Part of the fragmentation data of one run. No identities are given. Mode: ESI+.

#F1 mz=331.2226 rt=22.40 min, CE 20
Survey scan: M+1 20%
minor, ≤ 10 %: 165.861 303.936. intermediate, 10–40 %: 41.037 55.934 71.086 118.076 132.903 145.064 150.914 177.911 208.916 223.914 224.107 250.778 291.103 313.272. dominant, > 40 %: 57.070 331.222.

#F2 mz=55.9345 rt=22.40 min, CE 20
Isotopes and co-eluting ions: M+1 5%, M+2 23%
minor, ≤ 10 %: 55.983. intermediate, 10–40 %: 55.951. dominant, > 40 %: 55.934.

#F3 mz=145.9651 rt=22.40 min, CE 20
intermediate, 10–40 %: 52.261. dominant, > 40 %: 55.935.

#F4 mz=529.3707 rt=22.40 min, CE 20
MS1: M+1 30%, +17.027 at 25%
intermediate, 10–40 %: 90.059 342.896 501.030. dominant, > 40 %: 71.085 124.995 171.877 403.236 404.935.

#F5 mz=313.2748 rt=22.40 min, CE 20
intermediate, 10–40 %: 56.942 204.832 313.277. dominant, > 40 %: 45.033 56.935 73.027 119.067 164.937 201.923 204.860 209.114.

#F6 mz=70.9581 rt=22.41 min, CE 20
intermediate, 10–40 %: 65.183. dominant, > 40 %: 55.934.

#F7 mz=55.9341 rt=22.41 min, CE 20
intermediate, 10–40 %: 53.938. dominant, > 40 %: 55.934.

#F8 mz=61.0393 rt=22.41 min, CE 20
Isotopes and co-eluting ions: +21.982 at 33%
dominant, > 40 %: 60.956.

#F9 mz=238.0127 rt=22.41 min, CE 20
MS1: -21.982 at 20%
intermediate, 10–40 %: 55.933 70.961 73.032 102.946 128.909 146.971 177.993 208.001. dominant, > 40 %: 45.033.

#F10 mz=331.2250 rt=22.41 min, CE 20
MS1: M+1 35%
minor, ≤ 10 %: 60.060 98.068 185.040 229.832. intermediate, 10–40 %: 72.937 90.947 105.070 150.890 163.974 187.906 189.994 198.930 203.043 209.941 230.958 241.124 243.907 245.958 272.101 313.270. dominant, > 40 %: 43.055 55.933 57.069 104.874 150.911 165.901 212.948 331.221.

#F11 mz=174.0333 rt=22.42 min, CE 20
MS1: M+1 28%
dominant, > 40 %: 60.987.

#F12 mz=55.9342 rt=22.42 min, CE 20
dominant, > 40 %: 55.934.

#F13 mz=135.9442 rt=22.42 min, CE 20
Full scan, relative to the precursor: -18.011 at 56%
intermediate, 10–40 %: 85.747 98.492. dominant, > 40 %: 55.934.

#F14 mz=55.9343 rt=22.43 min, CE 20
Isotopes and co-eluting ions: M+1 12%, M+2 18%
minor, ≤ 10 %: 41.754 50.991. intermediate, 10–40 %: 51.901. dominant, > 40 %: 55.934.

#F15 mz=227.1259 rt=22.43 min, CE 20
intermediate, 10–40 %: 60.082. dominant, > 40 %: 43.020 164.968 203.947.

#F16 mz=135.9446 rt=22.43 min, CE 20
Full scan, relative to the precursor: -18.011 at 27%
intermediate, 10–40 %: 56.939 86.637 95.363. dominant, > 40 %: 55.935.

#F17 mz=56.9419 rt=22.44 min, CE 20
dominant, > 40 %: 50.702.

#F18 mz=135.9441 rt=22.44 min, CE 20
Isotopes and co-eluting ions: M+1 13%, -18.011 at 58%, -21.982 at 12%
intermediate, 10–40 %: 69.632. dominant, > 40 %: 55.933.

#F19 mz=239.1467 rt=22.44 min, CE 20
minor, ≤ 10 %: 60.040 70.902 114.183 119.790 127.830 165.408 170.937. intermediate, 10–40 %: 56.941 72.938 73.029 123.044 159.968 164.980 165.988 182.822 197.984. dominant, > 40 %: 45.033 55.934 177.991.

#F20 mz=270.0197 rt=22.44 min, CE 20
intermediate, 10–40 %: 44.012 55.957 129.860 130.982 131.030. dominant, > 40 %: 43.057 123.945 140.069 149.940 211.064.

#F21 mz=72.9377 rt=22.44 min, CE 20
dominant, > 40 %: 55.934 72.936.

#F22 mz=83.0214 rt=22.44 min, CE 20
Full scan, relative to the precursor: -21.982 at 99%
dominant, > 40 %: 72.258.

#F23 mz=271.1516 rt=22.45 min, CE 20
intermediate, 10–40 %: 88.907 164.034 168.113. dominant, > 40 %: 53.039 132.904.

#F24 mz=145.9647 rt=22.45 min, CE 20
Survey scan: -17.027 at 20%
intermediate, 10–40 %: 111.147. dominant, > 40 %: 55.934 68.935.

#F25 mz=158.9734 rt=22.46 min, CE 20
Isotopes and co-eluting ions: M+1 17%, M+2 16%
minor, ≤ 10 %: 77.082. intermediate, 10–40 %: 59.049 70.959. dominant, > 40 %: 55.934 56.942.

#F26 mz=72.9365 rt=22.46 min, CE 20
intermediate, 10–40 %: 72.936. dominant, > 40 %: 55.934 56.935.

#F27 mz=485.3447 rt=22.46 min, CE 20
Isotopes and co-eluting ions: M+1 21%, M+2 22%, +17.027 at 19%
intermediate, 10–40 %: 252.141 292.788 352.823 397.759. dominant, > 40 %: 45.035 149.094 192.933 209.114 209.158 220.041 292.236 334.156.

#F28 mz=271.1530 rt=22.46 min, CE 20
intermediate, 10–40 %: 45.608 111.104 116.347 126.274 184.656. dominant, > 40 %: 55.937 57.070 69.069 71.928 87.045 113.963 119.172 150.934 204.948 254.245.

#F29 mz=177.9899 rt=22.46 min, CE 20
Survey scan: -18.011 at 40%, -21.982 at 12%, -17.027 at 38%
intermediate, 10–40 %: 82.209 97.106. dominant, > 40 %: 71.929 150.055.

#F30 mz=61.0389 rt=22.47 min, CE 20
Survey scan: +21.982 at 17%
dominant, > 40 %: 57.558.

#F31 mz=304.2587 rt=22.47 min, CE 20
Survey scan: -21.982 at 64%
intermediate, 10–40 %: 115.023 283.334. dominant, > 40 %: 132.968 225.960 245.916.

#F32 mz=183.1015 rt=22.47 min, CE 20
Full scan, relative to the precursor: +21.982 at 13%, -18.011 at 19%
intermediate, 10–40 %: 161.308. dominant, > 40 %: 45.033 58.941.

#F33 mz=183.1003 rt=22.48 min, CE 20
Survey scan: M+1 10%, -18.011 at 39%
dominant, > 40 %: 57.058 99.907 125.146 136.891.

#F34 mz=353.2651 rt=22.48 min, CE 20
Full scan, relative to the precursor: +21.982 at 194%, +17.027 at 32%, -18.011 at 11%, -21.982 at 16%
intermediate, 10–40 %: 96.123 155.945 207.878 274.327 308.022. dominant, > 40 %: 43.056 45.034 57.071 121.062 155.929 231.884 317.238 353.266.

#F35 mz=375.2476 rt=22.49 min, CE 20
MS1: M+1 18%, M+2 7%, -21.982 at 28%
minor, ≤ 10 %: 168.213. intermediate, 10–40 %: 110.963 140.909 180.996. dominant, > 40 %: 375.250.

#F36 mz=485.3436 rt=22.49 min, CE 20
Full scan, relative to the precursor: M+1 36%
intermediate, 10–40 %: 71.085 177.868 334.246. dominant, > 40 %: 45.032 57.069 121.064 227.128 276.824 291.233.

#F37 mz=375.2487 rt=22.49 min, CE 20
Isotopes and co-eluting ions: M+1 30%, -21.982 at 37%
minor, ≤ 10 %: 201.182 354.801. intermediate, 10–40 %: 145.963 181.855 247.895 311.198 320.910. dominant, > 40 %: 375.251.

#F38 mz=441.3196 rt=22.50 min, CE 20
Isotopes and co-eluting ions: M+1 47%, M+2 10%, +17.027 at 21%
intermediate, 10–40 %: 293.237 302.008 316.032 350.907 385.394. dominant, > 40 %: 45.034 71.085 73.030 132.094 136.081 202.935 247.207 291.245 405.976.

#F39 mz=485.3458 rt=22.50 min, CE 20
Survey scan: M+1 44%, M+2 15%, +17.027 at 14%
minor, ≤ 10 %: 93.099 337.175 366.164 369.207 380.062. intermediate, 10–40 %: 43.053 144.933 190.995 253.144 291.234 292.916 320.020 332.179. dominant, > 40 %: 45.033 89.058.

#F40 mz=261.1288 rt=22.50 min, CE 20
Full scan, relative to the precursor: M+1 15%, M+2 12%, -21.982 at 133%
intermediate, 10–40 %: 41.926 53.451. dominant, > 40 %: 141.958 261.127.

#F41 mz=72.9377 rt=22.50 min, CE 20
dominant, > 40 %: 55.934.

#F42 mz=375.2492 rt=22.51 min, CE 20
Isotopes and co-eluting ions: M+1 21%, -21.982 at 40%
intermediate, 10–40 %: 281.691 336.885. dominant, > 40 %: 227.920 283.879 375.245.

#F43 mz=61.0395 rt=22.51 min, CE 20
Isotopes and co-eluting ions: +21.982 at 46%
dominant, > 40 %: 56.282.

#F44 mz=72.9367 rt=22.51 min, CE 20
minor, ≤ 10 %: 47.775. dominant, > 40 %: 55.934 72.938.

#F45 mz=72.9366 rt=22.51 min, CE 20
dominant, > 40 %: 55.935 72.937.

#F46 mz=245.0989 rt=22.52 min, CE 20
intermediate, 10–40 %: 54.013 64.081 89.088. dominant, > 40 %: 57.070 131.050 245.096.

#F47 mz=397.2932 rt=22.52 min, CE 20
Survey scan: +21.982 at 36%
minor, ≤ 10 %: 240.897 378.030 392.667. intermediate, 10–40 %: 263.901 271.139 321.152 336.172. dominant, > 40 %: 45.033 46.064 61.040 71.088 103.038 167.096 171.962.

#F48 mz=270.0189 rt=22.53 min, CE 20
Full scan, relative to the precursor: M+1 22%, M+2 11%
dominant, > 40 %: 45.033 59.048 115.040 163.093 167.900.

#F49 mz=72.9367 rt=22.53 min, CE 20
dominant, > 40 %: 55.936 72.936.

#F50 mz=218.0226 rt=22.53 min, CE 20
intermediate, 10–40 %: 43.019 53.939 56.451 59.047 71.928 72.935 77.499 98.963 100.930 130.978 136.954. dominant, > 40 %: 55.934 56.942 70.957 118.940 135.944 176.986 178.968.

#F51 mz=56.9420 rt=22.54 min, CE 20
dominant, > 40 %: 41.688.

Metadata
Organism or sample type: Homo sapiens
Mass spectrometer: Bruker TIMS tof MS
Study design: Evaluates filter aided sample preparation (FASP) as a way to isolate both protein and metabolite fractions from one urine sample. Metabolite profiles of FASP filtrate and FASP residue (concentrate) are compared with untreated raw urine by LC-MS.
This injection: extract: FASP residue (concentrate); material: urine; chromatography: Reversed phase; Bruker Intensity Solo 1.8 C18-2 (2.1 × 100 mm 1.8 μm 90 Å)
Title: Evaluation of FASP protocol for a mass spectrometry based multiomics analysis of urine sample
